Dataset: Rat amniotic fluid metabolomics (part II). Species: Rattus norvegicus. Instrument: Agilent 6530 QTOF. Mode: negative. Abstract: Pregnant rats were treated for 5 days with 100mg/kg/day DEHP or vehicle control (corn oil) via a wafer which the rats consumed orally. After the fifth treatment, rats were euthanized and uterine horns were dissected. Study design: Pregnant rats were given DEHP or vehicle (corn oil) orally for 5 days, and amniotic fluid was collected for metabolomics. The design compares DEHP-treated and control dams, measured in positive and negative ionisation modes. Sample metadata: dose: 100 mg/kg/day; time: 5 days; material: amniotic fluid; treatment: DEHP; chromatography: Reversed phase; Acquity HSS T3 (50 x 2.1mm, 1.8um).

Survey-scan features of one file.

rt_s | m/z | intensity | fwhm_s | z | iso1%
1208 | 279.616 | 9.7e2 | 4 | - | -
1209 | 217.867 | 1.1e3 | 6 | - | -
1210 | 498.289 | 1.4e3 | 19 | - | -
1211 | 229.180 | 1.1e3 | 32 | - | -
1211 | 271.834 | 1.0e3 | 28 | - | -
1212 | 178.959 | 9.4e2 | 5 | - | -
1213 | 136.862 | 1.1e3 | 21 | - | -
1213 | 201.889 | 1.5e3 | 45 | - | -
1213 | 207.930 | 1.1e3 | 21 | - | -
1214 | 203.887 | 9.5e2 | 21 | - | -
1214 | 203.883 | 1.0e3 | 7 | - | -
1215 | 134.864 | 2.0e3 | 8 | - | -
1215 | 178.956 | 1.0e3 | 4 | - | -
1216 | 382.206 | 2.3e3 | 5 | 1 | 31
1216 | 132.944 | 1.4e3 | 7 | - | -
1217 | 288.618 | 9.8e2 | 29 | - | -
1217 | 152.978 | 1.2e3 | 22 | - | -
1217 | 238.929 | 1.1e3 | 4 | - | -
1218 | 134.887 | 3.0e3 | 8 | - | -
1218 | 110.976 | 2.6e3 | 282 | - | -
1218 | 372.899 | 1.5e3 | 7 | - | -
1218 | 170.870 | 1.2e3 | 25 | - | -
1218 | 132.938 | 9.8e2 | 7 | - | -
1218 | 269.840 | 1.1e3 | 32 | - | -
1220 | 280.622 | 2.1e3 | 79 | - | -
1221 | 215.870 | 1.5e3 | 44 | - | -
1221 | 301.180 | 1.2e3 | 3 | - | -
1222 | 265.853 | 1.4e3 | 99 | - | -
1222 | 377.271 | 1.2e3 | 24 | - | -
1223 | 267.849 | 1.1e3 | 39 | - | -
1224 | 221.843 | 1.1e3 | 74 | - | -
1224 | 271.836 | 1.0e3 | 9 | - | -
1224 | 397.222 | 1.0e3 | 5 | - | -
1225 | 217.865 | 1.2e3 | 24 | - | -
1225 | 368.890 | 1.1e3 | 48 | - | -
1226 | 329.850 | 9.7e2 | 39 | - | -
1226 | 154.986 | 1.1e3 | 4 | - | -
1226 | 446.904 | 1.0e3 | 71 | - | -
1227 | 187.872 | 9.9e2 | 6 | - | -
1228 | 118.928 | 1.0e3 | 49 | - | -
1228 | 207.929 | 1.0e3 | 10 | - | -
1229 | 170.942 | 9.3e2 | 37 | - | -
1229 | 257.819 | 1.3e3 | 46 | - | -
1229 | 316.947 | 1.2e3 | 81 | - | -
1230 | 361.202 | 1.9e3 | 12 | 1 | 35
1230 | 154.989 | 1.3e3 | 3 | - | -
1231 | 243.196 | 1.7e3 | 11 | - | -
1233 | 134.889 | 3.0e3 | 9 | - | -
1233 | 178.954 | 1.1e3 | 3 | - | -
1236 | 198.931 | 1.0e3 | 50 | - | -
1236 | 92.928 | 1.3e3 | 47 | - | -
1236 | 279.614 | 1.0e3 | 11 | - | -
1237 | 187.874 | 1.2e3 | 22 | - | -
1237 | 431.242 | 1.1e3 | 8 | 1 | 29
1237 | 152.979 | 9.7e2 | 33 | - | -
1238 | 225.065 | 9.5e2 | 22 | - | -
1239 | 300.902 | 1.4e3 | 82 | - | -
1239 | 136.892 | 1.6e3 | 43 | - | -
1240 | 293.179 | 1.2e3 | 18 | - | -
1240 | 257.820 | 1.2e3 | 18 | - | -
1242 | 248.961 | 2.4e3 | 430 | - | -
1243 | 269.837 | 1.1e3 | 7 | - | -
1244 | 269.840 | 1.3e3 | 33 | - | -
1244 | 132.941 | 1.4e3 | 28 | - | -
1245 | 134.892 | 3.2e3 | 34 | - | -
1245 | 136.887 | 1.2e3 | 3 | - | -
1245 | 134.864 | 2.1e3 | 20 | - | -
1245 | 315.253 | 1.3e3 | 3 | - | -
1245 | 329.848 | 1.0e3 | 4 | - | -
1246 | 219.847 | 1.5e3 | 79 | - | -
1246 | 294.885 | 9.4e2 | 41 | - | -
1247 | 431.243 | 1.1e3 | 5 | 1 | 39
1248 | 217.865 | 1.1e3 | 61 | - | -
1250 | 279.867 | 1.6e3 | 69 | - | -
1250 | 534.283 | 1.1e3 | 5 | - | -
1251 | 255.822 | 1.4e3 | 117 | - | -
1251 | 232.915 | 2.6e3 | 322 | - | -
1252 | 136.892 | 1.7e3 | 15 | - | -
1254 | 399.253 | 3.1e3 | 4 | 1 | 28
1254 | 243.196 | 1.4e3 | 38 | - | -
1257 | 248.959 | 1.9e3 | 7 | - | -
1257 | 224.060 | 1.1e3 | 5 | - | -
1257 | 705.324 | 1.1e3 | 4 | 1 | 52
1257 | 705.329 | 1.1e3 | 4 | 1 | 50
1258 | 215.868 | 1.5e3 | 5 | - | -
1258 | 586.344 | 1.1e3 | 4 | - | -
1261 | 134.864 | 2.1e3 | 5 | - | -
1261 | 172.868 | 9.9e2 | 18 | - | -
1262 | 329.849 | 9.5e2 | 56 | - | -
1263 | 376.225 | 1.1e3 | 19 | - | -
1263 | 280.625 | 1.5e3 | 4 | - | -
1264 | 368.890 | 1.1e3 | 48 | - | -
1265 | 154.994 | 1.0e3 | 5 | - | -
1265 | 175.958 | 1.4e3 | 104 | - | -
1267 | 250.145 | 5.2e3 | 4 | 1 | 17
1267 | 132.942 | 1.5e3 | 16 | - | -
1267 | 257.820 | 1.3e3 | 24 | - | -
1268 | 269.212 | 2.8e3 | 6 | - | -
1268 | 310.930 | 3.1e3 | 354 | - | -
1268 | 221.844 | 1.0e3 | 20 | - | -
